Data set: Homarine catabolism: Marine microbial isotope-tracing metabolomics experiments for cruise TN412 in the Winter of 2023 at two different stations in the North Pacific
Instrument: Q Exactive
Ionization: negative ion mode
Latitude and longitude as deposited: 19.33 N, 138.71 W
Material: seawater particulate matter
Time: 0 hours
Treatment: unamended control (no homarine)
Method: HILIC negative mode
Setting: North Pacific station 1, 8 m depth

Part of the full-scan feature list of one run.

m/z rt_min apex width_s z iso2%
80.024 5.39 6.6e4 23 - -
148.087 5.39 6.0e4 46 - -
278.116 5.39 5.4e4 21 - -
134.046 5.41 1.9e5 5 - -
61.027 5.41 7.2e4 50 - -
71.013 5.41 5.8e4 29 - -
90.009 5.45 5.7e5 60 - -
172.070 5.45 1.1e5 15 - -
68.024 5.45 7.9e4 36 - -
239.140 5.45 7.5e4 27 - -
89.023 5.45 6.0e4 18 - -
92.013 5.45 5.8e4 25 - -
160.087 5.45 5.4e4 18 - -
188.082 5.45 4.8e4 16 - -
107.024 5.47 5.6e5 36 - -
134.071 5.47 3.6e5 61 - -
84.019 5.47 2.0e5 13 - -
146.054 5.47 1.4e5 13 - -
152.082 5.47 7.3e4 37 - -
96.019 5.47 6.3e4 74 - -
163.070 5.47 5.2e4 38 - -
216.089 5.48 2.3e5 26 - -
175.098 5.48 8.2e4 35 - -
115.014 5.48 7.2e4 8 - -
217.073 5.48 6.5e4 7 - -
93.019 5.48 6.2e4 21 - -
219.088 5.48 6.2e4 29 - -
176.065 5.48 5.2e4 10 - -
244.120 5.48 5.0e4 8 - -
83.037 5.48 4.5e4 8 - -
176.057 5.50 1.1e5 10 - -
128.034 5.50 5.5e4 16 - -
195.067 5.50 4.7e4 42 - -
226.110 5.51 5.5e4 49 - -
135.970 5.53 8.7e4 7 - -
253.121 5.53 6.7e4 10 - -
267.100 5.53 5.8e4 16 - -
226.085 5.53 5.2e4 27 - -
144.043 5.53 4.9e4 30 - -
125.054 5.53 4.6e4 16 - -
146.046 5.54 1.1e5 43 - -
266.116 5.56 6.5e4 28 - -
206.047 5.56 5.2e4 47 - -
227.105 5.58 1.3e5 56 - -
201.089 5.58 1.2e5 15 - -
269.116 5.58 6.9e4 59 - -
64.005 5.58 6.8e4 21 - -
135.019 5.58 6.5e4 43 - -
126.030 5.58 5.7e4 17 - -
145.059 5.59 5.2e4 5 - -
140.965 5.59 4.8e4 10 - -
264.101 5.62 5.7e4 14 - -
172.957 5.62 5.0e4 9 - -
190.081 5.62 4.5e4 8 - -
227.015 5.64 5.2e4 54 - -
170.072 5.65 6.1e4 21 - -
197.058 5.65 5.2e4 12 - -
61.017 5.67 2.4e5 7 - -
293.177 5.67 6.3e4 8 - -
61.001 5.68 2.6e5 7 - -
121.028 5.71 7.1e4 20 - -
220.084 5.71 5.4e4 27 - -
116.034 5.73 6.0e4 16 - -
146.024 5.73 5.3e4 9 - -
112.059 5.73 4.5e4 23 - -
147.075 5.74 5.1e4 22 - -
185.046 5.76 6.4e4 51 - -
100.003 5.76 4.9e4 16 - -
207.066 5.79 8.9e4 21 - -
217.073 5.79 5.4e4 14 - -
240.100 5.79 5.1e4 19 - -
214.081 5.80 1.2e5 9 - -
120.043 5.82 7.1e4 12 - -
181.051 5.82 6.5e4 6 - -
226.073 5.82 5.2e4 14 - -
173.066 5.83 5.6e4 6 - -
174.086 5.87 5.3e4 13 - -
80.024 5.87 4.7e4 14 - -
85.003 5.87 4.7e4 22 - -
212.018 5.90 4.5e4 27 - -
61.036 5.91 9.0e4 23 - -
61.037 5.91 5.2e4 10 - -
99.019 5.94 2.9e5 36 - -
116.034 5.94 7.9e4 27 - -
123.030 5.94 7.2e4 24 - -
154.087 5.94 6.4e4 94 - -
269.116 5.94 6.2e4 9 - -
192.089 5.94 6.1e4 12 - -
68.024 5.94 6.1e4 37 - -
109.003 5.94 4.9e4 5 - -
135.019 5.94 4.8e4 18 - -
61.002 5.96 1.8e5 5 - -
214.081 5.96 1.4e5 90 - -
211.952 5.96 5.6e4 13 - -
110.037 5.97 6.1e4 13 - -
121.028 5.97 5.8e4 9 - -
162.939 5.99 7.6e4 12 - -
215.069 6.00 5.2e4 59 - -
62.984 6.02 1.7e5 15 - -
249.893 6.02 5.2e4 6 - -
